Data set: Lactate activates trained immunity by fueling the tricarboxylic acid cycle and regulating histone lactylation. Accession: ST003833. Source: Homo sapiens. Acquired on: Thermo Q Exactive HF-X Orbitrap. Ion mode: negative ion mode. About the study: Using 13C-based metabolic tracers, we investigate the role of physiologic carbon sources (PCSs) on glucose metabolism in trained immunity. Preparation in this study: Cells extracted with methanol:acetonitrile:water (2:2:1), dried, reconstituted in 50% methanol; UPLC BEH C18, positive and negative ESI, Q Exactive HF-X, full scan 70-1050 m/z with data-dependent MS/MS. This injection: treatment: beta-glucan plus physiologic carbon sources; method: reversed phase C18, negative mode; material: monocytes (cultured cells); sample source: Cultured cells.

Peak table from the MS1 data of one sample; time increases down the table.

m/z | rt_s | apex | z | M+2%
184.062 | 64 | 1.3e4 | - | -
144.030 | 64 | 1.2e4 | - | -
118.059 | 64 | 1.2e4 | - | -
244.119 | 65 | 6.3e4 | 1 | -
217.119 | 65 | 2.4e4 | - | -
325.020 | 65 | 2.3e4 | - | -
457.062 | 65 | 1.7e4 | - | -
284.044 | 65 | 1.6e4 | - | -
258.145 | 65 | 1.5e4 | - | -
203.056 | 65 | 1.4e4 | - | -
308.114 | 65 | 1.3e4 | - | -
238.039 | 65 | 1.3e4 | - | -
150.023 | 65 | 1.3e4 | - | -
401.240 | 65 | 1.1e4 | - | -
303.059 | 65 | 8.9e4 | 1 | -
341.015 | 65 | 8.0e4 | - | -
191.020 | 65 | 3.4e4 | - | -
249.003 | 65 | 2.8e4 | - | -
278.033 | 65 | 2.6e4 | - | -
280.086 | 65 | 2.4e4 | - | -
419.106 | 65 | 2.1e4 | 1 | -
192.034 | 65 | 2.0e4 | - | -
159.066 | 65 | 1.8e4 | - | -
131.071 | 65 | 1.2e4 | - | -
150.517 | 65 | 1.0e4 | - | -
372.062 | 66 | 1.7e5 | 1 | 4
241.083 | 66 | 3.0e4 | - | -
375.109 | 66 | 1.5e4 | - | -
267.065 | 66 | 1.5e4 | - | -
296.956 | 66 | 1.3e4 | - | -
354.051 | 66 | 1.1e4 | - | -
326.045 | 66 | 1.1e4 | - | -
420.083 | 66 | 9.6e3 | - | -
362.077 | 66 | 8.0e4 | 1 | -
386.077 | 66 | 7.8e4 | 1 | -
223.076 | 66 | 5.2e4 | - | -
151.016 | 67 | 5.1e4 | - | -
240.054 | 67 | 2.5e4 | - | -
238.083 | 67 | 1.9e4 | - | -
280.984 | 67 | 1.7e4 | - | -
